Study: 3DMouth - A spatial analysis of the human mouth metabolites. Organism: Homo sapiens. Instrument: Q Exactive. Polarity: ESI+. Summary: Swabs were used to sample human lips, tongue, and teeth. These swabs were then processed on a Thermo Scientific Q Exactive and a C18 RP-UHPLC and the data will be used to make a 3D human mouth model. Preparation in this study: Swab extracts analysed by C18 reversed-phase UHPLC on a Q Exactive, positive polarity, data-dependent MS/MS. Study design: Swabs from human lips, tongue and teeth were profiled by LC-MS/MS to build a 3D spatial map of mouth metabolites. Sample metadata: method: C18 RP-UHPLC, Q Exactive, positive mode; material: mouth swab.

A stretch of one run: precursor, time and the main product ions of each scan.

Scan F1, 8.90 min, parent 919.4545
87.045  4% / 89.060  8% / 91.058  3% / 95.016  5% / 103.076  75% / 104.079  5% / 117.091  2% / 133.086  5% / 145.068  1% / 147.047  6% / 147.101  17% / 148.105  1% / 165.058  1% / 167.055  1% / 169.035  1% / 191.073  2% / 225.042  3% / 227.022  1% / 285.009  3% / 299.063  2% / 359.029  2% / 919.454  100%

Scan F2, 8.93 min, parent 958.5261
87.045  2% / 89.060  4% / 91.058  2% / 95.016  3% / 103.076  100% / 104.079  5% / 117.091  2% / 133.086  2% / 147.047  5% / 147.101  21% / 148.105  2% / 163.060  2% / 167.055  4% / 181.071  4% / 191.073  2% / 207.087  3% / 225.043  4% / 237.079  5% / 251.112  2% / 299.062  13% / 300.062  3% / 385.117  3%

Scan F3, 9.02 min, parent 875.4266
87.045  5% / 89.060  12% / 91.058  5% / 95.016  7% / 103.076  100% / 104.079  5% / 115.076  2% / 117.091  3% / 133.086  7% / 145.068  2% / 147.047  9% / 147.102  22% / 167.056  2% / 191.073  2% / 195.051  2% / 225.043  5% / 227.022  2% / 285.010  4% / 299.061  4% / 359.027  3% / 447.344  2% / 875.429  57%

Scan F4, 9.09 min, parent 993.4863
87.045  4% / 89.060  11% / 91.058  4% / 95.016  5% / 103.076  91% / 104.079  7% / 115.076  2% / 117.091  2% / 133.086  6% / 145.068  2% / 147.047  7% / 147.101  20% / 167.056  2% / 191.074  2% / 225.043  4% / 227.023  2% / 285.011  2% / 299.061  3% / 344.977  2% / 359.030  2% / 447.349  2% / 993.491  100%

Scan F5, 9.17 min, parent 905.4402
87.044  2% / 89.060  7% / 91.058  2% / 95.016  4% / 103.076  54% / 104.079  4% / 115.076  1% / 117.091  2% / 133.086  4% / 145.068  1% / 147.047  4% / 147.101  11% / 148.104  1% / 167.055  2% / 219.076  2% / 225.042  2% / 227.022  1% / 285.009  2% / 299.061  2% / 301.061  1% / 359.028  1% / 905.439  100%

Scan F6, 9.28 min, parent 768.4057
87.044  3% / 89.060  5% / 95.016  3% / 103.076  100% / 104.079  5% / 115.075  3% / 133.086  3% / 147.047  9% / 147.101  21% / 149.045  4% / 159.102  2% / 167.055  13% / 181.071  3% / 191.073  3% / 195.050  3% / 207.086  3% / 225.043  6% / 237.079  7% / 249.079  2% / 299.061  14% / 300.062  4% / 311.097  4%

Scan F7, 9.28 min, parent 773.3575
87.045  2% / 89.060  5% / 91.058  2% / 95.016  4% / 103.076  46% / 104.079  3% / 117.091  1% / 133.086  3% / 145.068  2% / 147.047  5% / 147.101  11% / 167.055  1% / 189.094  1% / 191.073  1% / 195.050  2% / 225.043  3% / 227.021  1% / 285.009  2% / 299.062  2% / 447.347  1% / 491.281  1% / 773.360  100%

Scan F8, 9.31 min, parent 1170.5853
87.045  4% / 89.060  9% / 91.058  2% / 95.017  5% / 103.076  100% / 104.079  8% / 117.092  2% / 133.086  6% / 145.070  2% / 147.047  6% / 147.102  21% / 191.076  1% / 225.046  4% / 227.025  3% / 255.207  2% / 255.232  33% / 256.238  3% / 283.267  3% / 299.065  2% / 309.278  18% / 310.286  3% / 1170.578  93%

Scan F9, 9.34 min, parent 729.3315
87.045  2% / 89.060  6% / 91.058  2% / 95.016  4% / 103.076  40% / 104.079  2% / 117.091  1% / 133.086  3% / 145.068  2% / 147.047  5% / 147.101  10% / 167.055  1% / 177.112  1% / 189.094  1% / 191.073  1% / 195.050  1% / 225.042  2% / 285.009  1% / 299.061  2% / 309.278  1% / 447.256  1% / 729.334  100%

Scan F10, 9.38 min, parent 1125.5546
87.045  4% / 89.060  10% / 91.059  3% / 95.016  6% / 103.076  100% / 104.079  7% / 133.086  5% / 147.047  7% / 147.101  22% / 148.107  1% / 167.057  2% / 181.073  1% / 225.046  4% / 227.024  2% / 237.082  2% / 255.232  19% / 285.014  3% / 299.066  3% / 309.278  13% / 359.033  1% / 447.355  3% / 1125.552  91%

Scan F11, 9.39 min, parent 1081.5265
87.045  4% / 89.060  9% / 91.058  4% / 95.016  6% / 103.076  97% / 104.079  8% / 117.091  2% / 133.086  5% / 147.047  8% / 147.102  22% / 148.105  3% / 165.058  2% / 167.056  2% / 191.073  1% / 207.087  2% / 225.042  4% / 227.023  2% / 255.232  6% / 285.011  2% / 299.062  3% / 309.279  4% / 1081.525  100%

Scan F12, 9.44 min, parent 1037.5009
87.045  4% / 89.060  9% / 91.058  3% / 95.016  6% / 103.076  100% / 104.079  7% / 115.076  2% / 117.091  2% / 133.086  5% / 145.068  2% / 147.047  8% / 147.101  20% / 148.105  3% / 167.056  2% / 177.112  2% / 225.043  4% / 227.022  2% / 237.079  2% / 285.010  2% / 299.061  4% / 447.350  2% / 1037.499  94%

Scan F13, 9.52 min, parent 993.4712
87.045  5% / 89.060  9% / 91.058  3% / 95.016  5% / 103.076  100% / 104.079  6% / 115.075  2% / 117.091  3% / 133.086  5% / 147.047  7% / 147.101  19% / 148.105  2% / 167.055  2% / 191.073  2% / 195.051  2% / 225.042  5% / 227.022  2% / 285.011  2% / 299.061  3% / 359.028  2% / 447.348  2% / 993.472  57%

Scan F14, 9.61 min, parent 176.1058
81.045  3% / 82.053  30% / 83.061  5% / 93.045  8% / 94.053  16% / 95.061  21% / 108.056  4% / 108.068  9% / 109.077  4% / 110.072  6% / 120.056  6% / 122.071  7% / 134.071  55% / 135.079  100% / 136.074  7% / 136.086  14% / 137.082  5% / 148.087  4% / 149.082  6% / 153.089  6% / 161.082  9% / 176.106  57%

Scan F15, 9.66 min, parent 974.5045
87.044  4% / 89.060  10% / 91.058  5% / 95.016  4% / 103.076  100% / 104.080  5% / 115.075  4% / 117.091  3% / 133.086  5% / 147.047  10% / 147.101  25% / 159.101  3% / 167.055  8% / 191.073  4% / 195.050  3% / 221.088  4% / 225.043  4% / 237.083  3% / 239.095  17% / 240.100  3% / 285.009  3% / 299.061  10%

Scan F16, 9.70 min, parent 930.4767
87.045  4% / 89.060  8% / 91.058  5% / 95.016  4% / 103.076  100% / 104.079  4% / 115.076  3% / 117.091  3% / 133.086  4% / 147.047  11% / 147.101  23% / 159.101  3% / 167.055  7% / 191.073  4% / 195.050  3% / 221.084  4% / 225.043  4% / 237.079  4% / 239.095  17% / 240.095  3% / 285.009  3% / 299.061  11%

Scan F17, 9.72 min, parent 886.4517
87.045  3% / 89.060  7% / 91.058  5% / 95.016  4% / 103.076  100% / 104.079  5% / 115.076  3% / 117.091  3% / 133.086  3% / 147.047  11% / 147.101  22% / 159.102  3% / 167.055  7% / 191.073  4% / 195.050  3% / 221.084  3% / 225.043  4% / 237.079  5% / 239.095  14% / 240.095  3% / 285.010  3% / 299.061  10%

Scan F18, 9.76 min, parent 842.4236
87.045  3% / 89.060  5% / 91.058  5% / 95.016  4% / 103.076  100% / 104.079  5% / 115.076  3% / 133.086  2% / 147.047  9% / 147.101  25% / 159.101  3% / 167.055  6% / 181.071  3% / 191.073  4% / 195.050  3% / 207.087  3% / 225.043  4% / 237.079  7% / 239.095  13% / 240.096  3% / 299.061  9% / 311.097  3%

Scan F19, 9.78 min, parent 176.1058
82.053  33% / 83.061  4% / 93.045  8% / 94.053  17% / 95.061  21% / 96.069  3% / 97.077  3% / 108.069  9% / 109.077  3% / 110.072  3% / 120.056  7% / 122.071  4% / 134.071  58% / 135.079  100% / 136.074  5% / 136.086  10% / 137.082  3% / 148.087  3% / 149.082  3% / 153.090  6% / 161.082  8% / 176.106  57%

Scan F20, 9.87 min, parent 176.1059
82.053  31% / 83.061  4% / 93.045  8% / 94.053  16% / 95.061  20% / 97.076  3% / 108.057  3% / 108.069  8% / 109.077  3% / 110.072  4% / 120.056  6% / 122.071  5% / 134.071  55% / 135.079  100% / 136.074  6% / 136.086  12% / 137.082  4% / 148.087  3% / 149.082  4% / 153.090  6% / 161.082  8% / 176.106  58%

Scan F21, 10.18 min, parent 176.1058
82.053  32% / 83.061  4% / 93.045  8% / 94.053  15% / 95.061  20% / 97.076  3% / 107.061  3% / 108.068  9% / 109.077  3% / 110.072  4% / 120.056  6% / 122.071  5% / 134.071  55% / 135.079  100% / 136.074  6% / 136.086  11% / 137.082  4% / 148.087  3% / 149.082  4% / 153.089  6% / 161.082  8% / 176.106  57%

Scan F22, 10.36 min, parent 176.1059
82.053  32% / 83.061  4% / 93.045  8% / 94.053  15% / 95.061  20% / 97.077  3% / 107.061  3% / 108.068  9% / 109.077  3% / 110.072  4% / 120.056  6% / 122.071  5% / 134.071  52% / 135.079  100% / 136.074  6% / 136.086  11% / 137.082  4% / 148.087  3% / 149.082  4% / 153.090  6% / 161.082  8% / 176.106  61%

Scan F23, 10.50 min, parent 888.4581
87.045  4% / 89.060  11% / 91.058  3% / 95.016  6% / 103.076  100% / 104.080  5% / 115.077  2% / 117.092  3% / 133.086  7% / 147.047  7% / 147.101  19% / 167.058  2% / 177.114  2% / 181.074  2% / 191.076  2% / 195.054  3% / 225.043  5% / 285.014  2% / 299.063  4% / 319.178  2% / 359.035  2% / 447.356  2%

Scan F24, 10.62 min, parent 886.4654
87.045  3% / 89.060  10% / 91.058  4% / 95.016  7% / 103.076  100% / 104.079  6% / 117.092  3% / 133.088  5% / 145.070  2% / 147.047  6% / 147.101  19% / 167.057  2% / 181.073  2% / 195.053  2% / 225.042  6% / 227.025  2% / 237.083  2% / 299.061  4% / 359.028  3% / 447.354  2% / 451.263  2% / 495.286  2%

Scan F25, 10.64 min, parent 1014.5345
87.045  4% / 89.060  11% / 91.058  4% / 95.016  7% / 103.076  100% / 104.080  6% / 115.077  2% / 117.093  3% / 133.086  5% / 145.069  2% / 147.049  6% / 147.101  19% / 148.106  2% / 167.057  3% / 181.074  2% / 191.075  2% / 195.053  2% / 225.042  5% / 227.025  2% / 285.013  3% / 299.061  4% / 447.355  3%

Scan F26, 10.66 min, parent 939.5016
87.044  4% / 89.060  11% / 91.058  5% / 95.016  7% / 103.076  100% / 104.080  4% / 115.077  2% / 117.092  2% / 133.086  6% / 145.070  2% / 147.047  7% / 147.101  21% / 167.057  3% / 189.097  2% / 191.076  2% / 195.051  3% / 225.043  5% / 227.025  2% / 285.014  3% / 299.061  5% / 359.033  2% / 447.353  2%

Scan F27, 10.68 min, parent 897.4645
87.046  4% / 89.060  10% / 91.058  4% / 95.016  6% / 103.076  100% / 104.079  6% / 117.093  3% / 133.086  5% / 145.070  2% / 147.047  6% / 147.102  19% / 167.057  3% / 191.076  2% / 195.053  3% / 225.043  6% / 227.025  3% / 275.151  2% / 285.015  2% / 299.062  4% / 309.278  18% / 359.034  2% / 447.357  2%

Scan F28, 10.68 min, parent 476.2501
83.050  3% / 90.978  4% / 111.045  11% / 127.076  4% / 129.056  3% / 155.070  100% / 156.075  6% / 173.081  27% / 199.100  5% / 200.237  50% / 201.243  12% / 217.110  20% / 240.095  3% / 242.111  4% / 345.159  4% / 389.188  15% / 433.207  86% / 434.209  21%

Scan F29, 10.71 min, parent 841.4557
87.045  3% / 89.060  10% / 91.058  5% / 95.016  6% / 103.076  100% / 104.079  4% / 115.077  2% / 117.092  3% / 133.086  6% / 145.069  2% / 147.047  7% / 147.101  19% / 167.055  4% / 191.076  2% / 225.043  5% / 227.024  2% / 237.083  2% / 285.014  2% / 299.061  4% / 309.279  3% / 359.034  2% / 447.354  2%

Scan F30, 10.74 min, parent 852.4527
87.045  3% / 89.060  11% / 91.059  5% / 95.017  8% / 103.076  100% / 104.080  6% / 117.093  3% / 133.086  6% / 145.070  2% / 147.047  9% / 147.101  17% / 167.058  3% / 169.036  2% / 189.096  1% / 191.076  2% / 195.053  3% / 225.047  7% / 237.081  1% / 299.067  4% / 309.282  1% / 359.034  2% / 447.352  1%

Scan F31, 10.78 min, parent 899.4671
87.045  4% / 89.060  8% / 91.059  2% / 95.017  4% / 103.076  100% / 104.080  5% / 115.076  2% / 117.092  1% / 133.087  2% / 147.049  6% / 147.103  18% / 148.106  2% / 167.057  2% / 207.090  1% / 225.046  5% / 275.150  2% / 299.067  5% / 309.285  5% / 363.202  2% / 407.232  4% / 451.257  2% / 495.283  2%

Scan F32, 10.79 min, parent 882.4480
87.045  4% / 89.060  9% / 90.978  2% / 91.058  2% / 95.018  4% / 103.076  100% / 104.079  6% / 117.092  2% / 133.088  4% / 147.049  6% / 147.102  18% / 149.046  2% / 167.058  4% / 225.047  5% / 227.025  2% / 237.082  2% / 319.175  2% / 363.202  2% / 407.231  3% / 447.352  2% / 451.256  4% / 882.453  2%

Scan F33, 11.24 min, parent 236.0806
84.960  9% / 111.046  6% / 113.965  7% / 155.072  43% / 155.977  5% / 156.076  6% / 163.028  21% / 169.935  12% / 172.980  6% / 173.083  5% / 181.063  9% / 183.912  22% / 193.100  7% / 201.926  24% / 203.942  19% / 213.893  5% / 213.922  100% / 214.089  18% / 214.926  7% / 219.933  9% / 231.933  14% / 236.080  55%

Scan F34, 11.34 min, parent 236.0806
84.961  5% / 111.045  4% / 113.965  5% / 155.070  32% / 156.076  4% / 159.069  4% / 163.028  14% / 169.933  13% / 173.083  6% / 181.040  4% / 181.064  6% / 183.912  22% / 185.931  6% / 193.100  6% / 201.922  25% / 203.938  17% / 213.922  100% / 214.086  11% / 214.926  8% / 219.937  12% / 231.934  15% / 236.080  34%

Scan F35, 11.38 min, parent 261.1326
83.050  13% / 84.960  16% / 111.044  15% / 113.965  4% / 127.077  3% / 129.056  8% / 131.975  3% / 149.025  3% / 155.070  100% / 155.976  5% / 156.075  10% / 173.081  28% / 206.891  9% / 217.110  8% / 224.898  16% / 226.897  8% / 234.885  3% / 237.908  36% / 255.921  4% / 256.854  5% / 256.890  13% / 261.131  47%

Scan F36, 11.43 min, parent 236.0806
84.961  5% / 111.045  7% / 155.070  30% / 155.976  3% / 159.068  3% / 163.028  13% / 169.933  14% / 173.081  3% / 181.040  3% / 181.064  3% / 183.912  24% / 185.930  4% / 193.100  5% / 201.922  25% / 203.938  20% / 213.922  100% / 214.085  9% / 214.926  7% / 219.933  11% / 226.897  5% / 231.933  18% / 236.080  36%

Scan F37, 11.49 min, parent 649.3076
111.045  6% / 155.070  100% / 156.076  4% / 173.080  24% / 217.107  32% / 242.909  5% / 368.094  4% / 381.196  4% / 433.213  5% / 462.333  4% / 649.316  19%

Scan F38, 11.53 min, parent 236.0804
83.087  2% / 84.961  4% / 90.978  2% / 101.061  2% / 111.045  4% / 111.081  3% / 155.070  25% / 163.030  9% / 169.933  11% / 173.083  5% / 181.065  4% / 183.912  22% / 185.930  6% / 193.100  6% / 201.923  24% / 203.939  19% / 213.922  100% / 214.085  8% / 214.927  8% / 219.934  9% / 231.933  16% / 236.080  31%

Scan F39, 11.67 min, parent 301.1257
103.083  2% / 224.901  4% / 251.887  8% / 254.852  6% / 277.870  3% / 301.125  100%

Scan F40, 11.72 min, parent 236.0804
111.045  2% / 124.047  3% / 155.072  29% / 156.076  2% / 159.051  2% / 159.069  2% / 163.030  12% / 169.933  16% / 173.083  6% / 181.064  4% / 183.915  22% / 185.931  6% / 193.100  5% / 201.922  25% / 203.938  19% / 213.922  100% / 214.086  10% / 214.926  7% / 219.933  8% / 229.076  3% / 231.933  17% / 236.080  41%

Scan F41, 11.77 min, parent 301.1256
105.949  2% / 129.092  3% / 136.062  3% / 206.177  3% / 224.900  5% / 251.889  12% / 301.125  100%

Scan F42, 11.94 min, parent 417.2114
83.050  7% / 111.045  41% / 112.069  6% / 129.056  11% / 155.070  100% / 156.075  8% / 172.094  6% / 173.083  81% / 217.110  41% / 218.114  6% / 258.172  6% / 271.776  7% / 342.686  7% / 345.158  20% / 375.860  6%

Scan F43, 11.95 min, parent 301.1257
84.961  3% / 103.857  3% / 155.071  2% / 251.888  4% / 284.153  3% / 301.126  100%
